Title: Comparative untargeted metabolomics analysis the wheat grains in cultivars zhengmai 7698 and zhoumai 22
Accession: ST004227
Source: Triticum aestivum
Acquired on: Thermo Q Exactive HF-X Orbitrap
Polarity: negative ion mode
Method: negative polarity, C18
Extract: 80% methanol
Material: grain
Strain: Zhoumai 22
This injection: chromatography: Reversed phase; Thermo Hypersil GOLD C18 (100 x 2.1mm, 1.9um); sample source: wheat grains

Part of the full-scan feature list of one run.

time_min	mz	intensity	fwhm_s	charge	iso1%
1.67	497.1126	8.0e6	12	-	-
1.67	587.1173	1.4e6	15	-	-
1.68	133.0206	4.7e6	8	-	-
1.68	132.9333	1.6e6	5	-	-
1.70	603.1283	1.5e6	7	-	-
1.71	304.9917	1.9e6	6	-	-
1.71	173.0446	1.3e6	15	-	-
1.72	133.0084	8.0e6	3	-	-
1.72	132.9855	5.3e6	9	-	-
1.72	133.0190	4.9e6	6	-	-
1.72	252.9634	4.7e6	7	-	-
1.72	133.0396	2.8e6	4	-	-
1.72	133.0431	2.3e6	2	-	-
1.72	606.1968	1.3e6	9	-	-
1.72	252.9728	1.3e6	12	-	-
1.73	117.0180	3.8e6	6	-	-
1.73	347.0229	2.0e6	8	-	-
1.73	216.9661	1.8e6	8	-	-
1.73	310.9995	1.7e6	5	-	-
1.74	133.0420	4.8e6	8	-	-
1.75	201.0010	3.3e6	8	-	-
1.76	222.9831	2.1e6	7	-	-
1.78	144.9907	1.5e6	23	-	-
1.78	641.1551	1.3e6	7	1	29
1.83	733.2027	2.8e6	5	1	30
1.84	701.1918	5.7e6	6	1	29
1.84	603.1781	5.4e6	7	-	-
1.84	337.0778	3.8e6	6	1	16
1.84	779.2081	2.4e6	5	1	33
1.84	687.1966	1.3e6	6	1	30
1.85	122.0236	2.4e6	24	-	-
1.85	362.0508	1.5e6	8	1	16
1.86	145.0132	3.5e6	10	-	-
1.86	781.2263	2.7e6	6	1	26
1.86	509.1988	2.0e6	5	1	26
1.86	445.1828	1.7e6	5	1	19
1.87	540.0540	1.4e6	10	1	15
1.88	111.0076	7.1e6	10	-	-
1.88	144.0768	6.2e6	7	1	6
1.89	188.0559	8.5e6	7	1	7
